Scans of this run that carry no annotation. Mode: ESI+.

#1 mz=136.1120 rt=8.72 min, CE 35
Intense (30-100%): 136.1121 | Faint (0-10%): 121.0888

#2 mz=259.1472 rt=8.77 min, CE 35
Intense (30-100%): 212.8920, 212.9767, 217.1586, 230.9025, 235.9925 | Moderate (10-30%): 57.0707, 80.1108, 118.1189, 119.1247, 131.9150, 194.8820, 213.1634, 231.1740, 236.0170

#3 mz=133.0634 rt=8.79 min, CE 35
Intense (30-100%): 50.0273, 74.0607, 100.9276, 105.0700, 118.9735, 122.9778

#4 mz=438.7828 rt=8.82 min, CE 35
Intense (30-100%): 89.0602, 169.2193, 226.8224, 252.0744, 316.3829, 332.7121

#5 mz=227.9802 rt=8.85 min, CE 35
Intense (30-100%): 163.9379, 181.9485, 204.9646 | Moderate (10-30%): 104.9012, 141.0481, 186.9540 | Faint (0-10%): 81.0705, 95.0495, 95.0861, 109.1015, 141.0005, 170.0270, 175.1486, 227.9804

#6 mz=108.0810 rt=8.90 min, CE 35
Intense (30-100%): 108.0812 | Faint (0-10%): 50.6119, 52.9051, 57.8592, 59.4994, 60.1887, 62.1498, 67.4115, 67.5686, 70.1401, 76.4409

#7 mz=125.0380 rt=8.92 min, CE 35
Intense (30-100%): 102.0223, 120.0327 | Moderate (10-30%): 100.0248, 118.0352, 120.0145, 125.0382 | Faint (0-10%): 82.0145, 84.0119, 101.0254

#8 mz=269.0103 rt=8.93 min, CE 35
Intense (30-100%): 101.9319, 127.8391, 158.0153, 159.0442, 173.8013, 200.1136, 223.9506

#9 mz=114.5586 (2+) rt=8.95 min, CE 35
Intense (30-100%): 72.0815 | Moderate (10-30%): 69.0705, 70.0657, 79.0548, 85.0764, 96.0811, 219.0234 | Faint (0-10%): 55.0549, 58.0657, 59.0611, 62.1769, 70.0739, 70.3163, 98.0969

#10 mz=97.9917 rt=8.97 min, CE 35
Intense (30-100%): 56.9656 | Faint (0-10%): 74.9761

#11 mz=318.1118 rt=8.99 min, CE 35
Intense (30-100%): 248.0435, 290.0903, 295.0959, 313.1066 | Moderate (10-30%): 221.9172, 230.0336, 254.0331, 268.0483, 270.0643, 272.0434, 272.0800, 288.0752, 318.1122 | Faint (0-10%): 219.0169

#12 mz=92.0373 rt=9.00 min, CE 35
Intense (30-100%): 52.0189 | Moderate (10-30%): 59.8990, 65.0267, 92.0373 | Faint (0-10%): 55.9592, 64.9034

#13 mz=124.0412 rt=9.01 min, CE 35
Intense (30-100%): 101.0254, 119.0357 | Moderate (10-30%): 100.0248, 118.0352 | Faint (0-10%): 82.0144, 83.0153, 124.0410

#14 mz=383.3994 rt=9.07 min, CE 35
Intense (30-100%): 146.8745, 193.1335, 207.1691 | Moderate (10-30%): 50.0214, 121.8843, 127.1047, 132.0153, 268.2907, 269.1628

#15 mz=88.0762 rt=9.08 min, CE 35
Intense (30-100%): 70.0659, 88.0763 | Faint (0-10%): 71.0499, 71.0692, 72.9987

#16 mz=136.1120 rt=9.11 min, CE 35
Intense (30-100%): 136.1122 | Faint (0-10%): 121.0889

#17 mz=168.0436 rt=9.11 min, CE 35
Intense (30-100%): 102.0223, 120.0327, 122.0120, 145.0277, 163.0380 | Moderate (10-30%): 58.0659, 59.0737, 140.0223, 145.0095, 163.0199, 168.0439 | Faint (0-10%): 95.0609, 121.9936, 123.0112

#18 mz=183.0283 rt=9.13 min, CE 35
Intense (30-100%): 136.9964, 155.0069, 178.0228 | Moderate (10-30%): 110.0716, 160.0123, 166.1338 | Faint (0-10%): 86.0355, 95.0859, 98.9844, 118.9862, 124.8975, 136.0000, 165.0661, 183.0287

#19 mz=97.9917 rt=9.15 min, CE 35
Intense (30-100%): 56.9656 | Faint (0-10%): 74.9760

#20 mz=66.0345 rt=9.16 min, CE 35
Intense (30-100%): 66.0346 | Faint (0-10%): 50.6712, 62.3659

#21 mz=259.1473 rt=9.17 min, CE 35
Intense (30-100%): 212.8921, 212.9761, 230.9025, 235.9921 | Moderate (10-30%): 133.1011, 174.9858, 213.0010, 213.1627, 217.1587, 231.1739, 235.9075, 236.0170, 253.9202, 254.0268

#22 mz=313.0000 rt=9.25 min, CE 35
Intense (30-100%): 91.0547, 193.1335 | Moderate (10-30%): 56.0503, 77.0002, 92.9447, 126.8956, 131.8731, 149.0231, 158.0156, 226.7953 | Faint (0-10%): 55.9244, 59.9045, 205.8621

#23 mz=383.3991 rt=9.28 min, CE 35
Intense (30-100%): 69.0680, 83.9073, 142.0065, 181.0044, 186.2410, 193.1340, 222.1215, 228.1444, 272.1273, 301.9794, 372.2244, 380.0758

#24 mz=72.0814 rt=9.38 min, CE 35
Intense (30-100%): 72.0814 | Moderate (10-30%): 55.0550 | Faint (0-10%): 53.0393, 56.0503, 57.0581

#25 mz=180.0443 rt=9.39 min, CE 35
Intense (30-100%): 134.9989, 153.0094, 158.0149, 176.0254 | Faint (0-10%): 116.9885

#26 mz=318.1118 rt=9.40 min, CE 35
Intense (30-100%): 248.0437, 290.0904, 295.0957, 313.1063 | Moderate (10-30%): 219.0174, 230.0331, 254.0329, 270.0640, 272.0433, 272.0800, 288.0745, 318.1116 | Faint (0-10%): 201.0072, 286.0589

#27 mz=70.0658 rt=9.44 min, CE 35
Intense (30-100%): 70.0658 | Faint (0-10%): 68.0502

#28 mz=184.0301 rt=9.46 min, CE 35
Intense (30-100%): 119.9879, 137.9982 | Moderate (10-30%): 143.0038, 161.0143 | Faint (0-10%): 60.9513, 98.0969, 109.0762, 117.0510, 136.9964, 155.0069, 156.0079, 179.0238, 179.9504, 184.0302

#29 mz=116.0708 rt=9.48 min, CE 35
Intense (30-100%): 70.0659, 116.0709

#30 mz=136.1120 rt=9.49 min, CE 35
Intense (30-100%): 136.1121 | Faint (0-10%): 121.0889

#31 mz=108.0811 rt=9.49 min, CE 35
Intense (30-100%): 108.0811 | Faint (0-10%): 51.0778, 88.0762, 101.0175, 102.9050

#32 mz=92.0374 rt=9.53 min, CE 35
Intense (30-100%): 52.0190 | Moderate (10-30%): 65.0266, 92.0374 | Faint (0-10%): 66.0220

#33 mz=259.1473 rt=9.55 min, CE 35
Intense (30-100%): 70.0659, 212.9523, 213.0009, 235.9778, 253.9873 | Moderate (10-30%): 174.9854, 194.9908, 198.0014, 217.1586, 218.0690, 218.0822, 230.9638, 236.0169, 254.0277

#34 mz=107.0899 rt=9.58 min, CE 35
Intense (30-100%): 71.0692, 89.0796, 107.0898 | Moderate (10-30%): 91.0547 | Faint (0-10%): 95.0497

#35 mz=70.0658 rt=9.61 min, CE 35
Intense (30-100%): 70.0658 | Faint (0-10%): 68.0502

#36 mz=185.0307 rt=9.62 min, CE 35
Intense (30-100%): 137.9982, 138.9986, 179.9504 | Moderate (10-30%): 102.9032, 119.9879, 120.9884, 161.9398, 162.0153 | Faint (0-10%): 144.0043, 144.1627, 157.0045, 159.1526, 161.9292, 166.2075

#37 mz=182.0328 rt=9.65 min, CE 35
Intense (30-100%): 117.9907, 136.0010 | Moderate (10-30%): 141.0064, 159.0170 | Faint (0-10%): 58.9541, 99.9712, 99.9803, 136.0757, 154.0102, 165.0547, 168.0782, 177.0264, 182.0332

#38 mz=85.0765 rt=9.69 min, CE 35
Intense (30-100%): 85.0766 | Moderate (10-30%): 58.0659 | Faint (0-10%): 68.0502

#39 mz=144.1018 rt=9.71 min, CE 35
Intense (30-100%): 144.1019 | Faint (0-10%): 58.0659

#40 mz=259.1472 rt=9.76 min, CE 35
Intense (30-100%): 68.9248, 156.9750, 189.1635, 189.9425, 194.9907, 198.0016, 200.1158, 212.9540, 213.0009, 217.1589, 231.1741, 236.0170, 253.9879, 254.0278

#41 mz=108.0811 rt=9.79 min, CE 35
Intense (30-100%): 108.0811 | Faint (0-10%): 50.0711, 61.0696, 62.0729, 103.0331

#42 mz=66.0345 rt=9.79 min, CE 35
Intense (30-100%): 66.0346 | Faint (0-10%): 50.5764, 50.9298, 59.5042, 64.2402

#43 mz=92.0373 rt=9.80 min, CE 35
Intense (30-100%): 52.0190 | Moderate (10-30%): 65.0268 | Faint (0-10%): 60.0107, 66.0221, 76.9080, 85.0205, 87.8800, 92.0377

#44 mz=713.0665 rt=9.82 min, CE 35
Intense (30-100%): 88.0642, 177.0436, 179.0405, 283.0500, 285.0467, 287.0436, 336.0537, 338.0502, 340.0472 | Moderate (10-30%): 71.0377, 90.0611, 181.0377, 342.0441 | Faint (0-10%): 105.0905

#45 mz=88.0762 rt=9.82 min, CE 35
Intense (30-100%): 70.0658, 88.0763 | Faint (0-10%): 53.0393, 71.0498, 71.0691, 72.9987

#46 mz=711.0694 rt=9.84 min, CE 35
Intense (30-100%): 88.0642, 177.0435, 179.0405, 283.0497, 285.0467, 336.0531, 338.0501, 340.0469 | Moderate (10-30%): 71.0378, 287.0437 | Faint (0-10%): 90.0611, 105.0904, 181.0372, 230.0464

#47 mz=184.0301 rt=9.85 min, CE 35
Intense (30-100%): 119.9878, 137.9982 | Moderate (10-30%): 143.0037, 161.0142 | Faint (0-10%): 60.9512, 101.9774, 184.0302

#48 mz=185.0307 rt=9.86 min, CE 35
Intense (30-100%): 119.9879, 120.9884, 137.9983, 138.9986, 162.0148, 179.9506 | Moderate (10-30%): 102.9032, 161.9403 | Faint (0-10%): 61.9520, 64.9222, 123.8905, 144.0043, 161.0143, 179.9585

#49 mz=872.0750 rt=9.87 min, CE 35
Intense (30-100%): 64.9464, 73.0173, 177.0436, 186.0506, 224.0738, 277.8904, 301.9851, 338.0489, 349.6518, 379.8562, 382.2458, 542.3619, 593.5524, 857.2281

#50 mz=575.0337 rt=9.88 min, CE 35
Intense (30-100%): 121.0743, 130.9081, 203.2579, 209.8668, 226.8350, 322.9925

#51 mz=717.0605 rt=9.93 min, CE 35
Intense (30-100%): 88.0641, 177.0434, 179.0405, 181.0377, 285.0467, 287.0437, 289.0405, 338.0505, 340.0468, 342.0441 | Moderate (10-30%): 71.0377, 90.0611, 283.0497, 344.0417

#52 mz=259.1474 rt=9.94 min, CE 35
Intense (30-100%): 113.9572, 124.1353, 144.1017, 145.9651, 194.9902, 198.0011, 213.0012, 213.1255, 217.1585, 220.0517, 236.0165, 237.0576, 254.0271

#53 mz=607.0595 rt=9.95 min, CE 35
Intense (30-100%): 88.0641, 177.0435, 179.0404, 285.0466, 287.0439, 301.9821, 338.0507, 340.0470 | Moderate (10-30%): 61.9156, 71.0378, 181.0379, 280.9214, 421.2160, 460.8474

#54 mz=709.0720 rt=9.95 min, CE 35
Intense (30-100%): 88.0641, 177.0435, 179.0404, 283.0497, 285.0466, 336.0528, 338.0498 | Moderate (10-30%): 71.0377 | Faint (0-10%): 90.0612, 230.0468, 301.9839, 444.4078, 511.5200, 532.8785

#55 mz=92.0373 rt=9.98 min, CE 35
Intense (30-100%): 52.0190 | Moderate (10-30%): 65.0267, 92.0374 | Faint (0-10%): 74.0789, 74.8960

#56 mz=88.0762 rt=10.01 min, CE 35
Intense (30-100%): 70.0658, 88.0762 | Faint (0-10%): 58.9986, 64.9515, 71.0692, 72.9989

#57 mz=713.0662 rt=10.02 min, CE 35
Intense (30-100%): 88.0642, 177.0436, 179.0405, 283.0500, 285.0468, 287.0439, 338.0501, 340.0472 | Moderate (10-30%): 71.0378, 90.0612, 181.0377, 336.0526, 342.0441 | Faint (0-10%): 393.0509

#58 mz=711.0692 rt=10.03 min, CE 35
Intense (30-100%): 88.0642, 177.0435, 179.0405, 283.0497, 285.0468, 336.0531, 338.0499, 340.0474 | Moderate (10-30%): 71.0377, 287.0441 | Faint (0-10%): 90.0612, 181.0379, 230.0466, 391.0540

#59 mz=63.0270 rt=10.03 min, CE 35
Intense (30-100%): 63.0271 | Moderate (10-30%): 61.0114 | Faint (0-10%): 59.9672

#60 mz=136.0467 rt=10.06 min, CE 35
Intense (30-100%): 63.0271, 64.0304, 73.0291, 74.0325 | Moderate (10-30%): 64.0265 | Faint (0-10%): 55.0186, 56.0220, 91.0397, 92.0430

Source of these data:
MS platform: Q Exactive
Preparation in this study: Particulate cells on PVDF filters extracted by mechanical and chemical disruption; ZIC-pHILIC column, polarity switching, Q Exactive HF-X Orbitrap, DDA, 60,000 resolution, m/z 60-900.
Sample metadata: method: HILIC positive mode DDA; time: 12 hours; material: marine particulate matter on filter; latitude and longitude as deposited: 48.15 N, 123.01 W; treatment: 13C7,15N-labelled homarine; setting: Puget Sound seawater, 8 m depth, summer; dose: 90 nM
Project: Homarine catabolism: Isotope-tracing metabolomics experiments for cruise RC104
